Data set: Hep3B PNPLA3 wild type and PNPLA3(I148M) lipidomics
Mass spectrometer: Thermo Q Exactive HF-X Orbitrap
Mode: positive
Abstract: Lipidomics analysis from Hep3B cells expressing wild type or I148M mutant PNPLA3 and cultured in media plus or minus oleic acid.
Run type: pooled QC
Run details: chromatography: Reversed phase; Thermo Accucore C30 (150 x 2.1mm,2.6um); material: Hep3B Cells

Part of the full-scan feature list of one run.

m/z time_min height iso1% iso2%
682.653 12.30 2.3e6 - -
570.457 12.30 1.7e6 35 -
723.602 12.30 1.7e6 62 -
614.484 12.30 1.6e6 - -
274.274 12.30 1.5e6 27 -
683.608 12.30 1.5e6 50 -
742.574 12.30 1.3e6 - -
665.598 12.32 1.6e6 - -
540.447 12.32 9.7e5 - -
708.609 12.32 6.6e5 - -
613.480 12.32 6.0e5 - -
702.622 12.33 7.0e6 29 -
608.525 12.33 6.7e5 - -
730.661 12.33 6.2e5 - -
704.555 12.33 6.0e5 - -
681.650 12.35 5.2e6 - -
526.431 12.35 1.9e6 - -
482.405 12.35 1.1e6 - -
227.070 12.35 1.1e6 - -
644.494 12.35 1.0e6 39 -
657.593 12.35 1.0e6 - -
577.519 12.36 1.7e6 40 -
628.499 12.36 1.0e6 - -
246.101 12.36 8.5e5 - -
810.531 12.36 7.9e5 - -
828.622 12.36 7.6e5 55 -
801.610 12.36 7.2e5 44 -
791.572 12.36 5.8e5 - -
745.656 12.38 1.7e6 - -
438.379 12.38 7.1e5 - -
833.586 12.39 3.2e6 - -
821.584 12.39 1.1e6 - -
848.555 12.39 8.1e5 - -
854.638 12.39 7.6e5 - -
791.046 12.39 6.1e5 - -
790.575 12.39 5.9e5 - -
718.574 12.41 6.1e6 50 12
556.442 12.41 1.2e6 - -
615.487 12.41 7.3e5 - -
804.615 12.41 7.2e5 - -
856.582 12.42 4.0e6 50 -
858.597 12.42 3.0e6 50 -
744.589 12.42 1.9e6 - -
586.517 12.42 1.6e6 29 -
882.597 12.42 1.4e6 56 -
731.682 12.42 1.2e6 - -
828.576 12.44 9.3e5 - -
632.525 12.44 7.7e5 - -
655.566 12.45 3.3e6 - -
546.524 12.45 2.9e6 54 -
564.534 12.45 2.8e6 - -
778.605 12.45 1.0e6 - -
820.621 12.45 8.2e5 - -
706.571 12.45 8.0e5 - -
932.622 12.47 4.0e6 64 -
757.620 12.47 2.9e6 - -
1568.162 12.47 2.9e6 86 -
1465.167 12.47 2.1e6 - -
772.523 12.47 1.8e6 - -
729.775 12.47 1.7e6 - -
728.783 12.48 4.0e6 - -
740.425 12.48 3.9e6 - -
734.204 12.48 2.4e6 - -
1544.157 12.48 2.3e6 - -
741.439 12.48 1.7e6 - -
1507.146 12.48 1.5e6 - -
795.570 12.49 6.5e6 - -
1596.188 12.49 3.4e6 81 -
601.518 12.49 1.5e6 - -
629.550 12.51 6.5e6 40 -
906.605 12.51 6.4e6 45 -
889.580 12.51 2.6e6 - -
1502.117 12.51 2.3e6 79 -
1594.177 12.51 2.3e6 87 -
1505.635 12.51 2.0e6 - -
1518.145 12.52 2.5e6 92 -
1138.858 12.52 2.1e6 - -
1492.188 12.52 1.5e6 - -
761.715 12.54 2.7e6 - -
761.981 12.55 2.6e6 - -
302.790 12.55 1.9e6 - -
760.192 12.57 5.0e6 43 -
214.391 12.57 3.9e6 - -
1900.955 12.57 2.6e6 - -
798.539 12.57 2.4e6 - -
780.059 12.57 2.4e6 - -
755.477 12.58 5.5e6 - -
760.210 12.58 4.5e6 132 -
1528.130 12.58 4.0e6 86 -
1531.652 12.58 2.7e6 - -
1542.144 12.58 2.0e6 104 -
772.075 12.58 1.7e6 - -
767.773 12.59 5.9e6 - -
651.535 12.59 4.5e6 - -
1527.120 12.59 2.2e6 - -
1521.282 12.59 2.0e6 - -
761.213 12.61 2.3e6 - -
1578.147 12.62 6.3e6 121 48
760.736 12.62 4.5e6 - -
756.471 12.62 1.8e6 - -
